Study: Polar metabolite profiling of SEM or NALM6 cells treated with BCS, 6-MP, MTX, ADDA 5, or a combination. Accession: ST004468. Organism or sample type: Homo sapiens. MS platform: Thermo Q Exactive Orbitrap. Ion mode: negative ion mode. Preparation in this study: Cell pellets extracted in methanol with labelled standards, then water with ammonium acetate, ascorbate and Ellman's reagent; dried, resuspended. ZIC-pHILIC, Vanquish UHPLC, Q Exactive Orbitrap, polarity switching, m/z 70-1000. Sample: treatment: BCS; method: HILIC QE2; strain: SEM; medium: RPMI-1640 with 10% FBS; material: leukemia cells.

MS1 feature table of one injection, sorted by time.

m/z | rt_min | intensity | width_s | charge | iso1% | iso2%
163.032 | 10.47 | 2.4e5 | 9 | - | - | -
199.171 | 10.47 | 2.3e5 | 47 | - | - | -
191.092 | 10.47 | 1.6e5 | 7 | - | - | -
518.976 | 10.47 | 1.6e5 | 12 | 1 | 16 | -
110.992 | 10.47 | 1.6e5 | 44 | - | - | -
87.030 | 10.47 | 1.5e5 | 9 | - | - | -
651.038 | 10.47 | 1.3e5 | 6 | - | - | -
232.015 | 10.47 | 1.3e5 | 6 | - | - | -
439.035 | 10.47 | 1.2e5 | 15 | - | - | -
228.997 | 10.50 | 1.1e6 | 18 | 1 | 7 | -
399.042 | 10.50 | 1.0e6 | 13 | 1 | 18 | -
417.053 | 10.50 | 8.8e5 | 12 | - | - | -
76.012 | 10.50 | 8.0e5 | 13 | - | - | -
119.000 | 10.50 | 4.6e5 | 13 | - | - | -
129.060 | 10.50 | 2.3e5 | 9 | - | - | -
130.016 | 10.50 | 1.8e5 | 25 | - | - | -
555.064 | 10.50 | 1.4e5 | 10 | - | - | -
649.022 | 10.50 | 1.2e5 | 6 | - | - | -
520.004 | 10.51 | 2.0e5 | 10 | 1 | 36 | -
201.005 | 10.52 | 9.3e5 | 18 | - | - | -
184.026 | 10.52 | 9.3e5 | 15 | - | - | -
422.989 | 10.52 | 4.5e5 | 9 | 1 | 18 | -
140.037 | 10.52 | 4.3e5 | 18 | - | - | -
438.022 | 10.52 | 2.2e5 | 11 | - | - | -
223.025 | 10.52 | 1.6e5 | 10 | - | - | -
122.026 | 10.52 | 1.6e5 | 40 | - | - | -
128.982 | 10.52 | 1.6e5 | 6 | - | - | -
631.012 | 10.52 | 1.5e5 | 10 | 1 | 23 | -
437.006 | 10.54 | 1.5e5 | 12 | - | - | -
382.063 | 10.54 | 6.5e5 | 4 | - | - | -
72.993 | 10.54 | 5.2e5 | 21 | - | - | -
166.016 | 10.54 | 5.2e5 | 13 | - | - | -
189.022 | 10.54 | 4.2e5 | 13 | - | - | -
325.078 | 10.54 | 2.9e5 | 11 | - | - | -
363.068 | 10.54 | 1.9e5 | 3 | - | - | -
116.037 | 10.54 | 1.8e5 | 41 | - | - | -
77.013 | 10.54 | 1.7e5 | 16 | - | - | -
185.007 | 10.54 | 1.5e5 | 12 | - | - | -
74.991 | 10.54 | 1.5e5 | 13 | - | - | -
107.025 | 10.54 | 1.4e5 | 10 | - | - | -
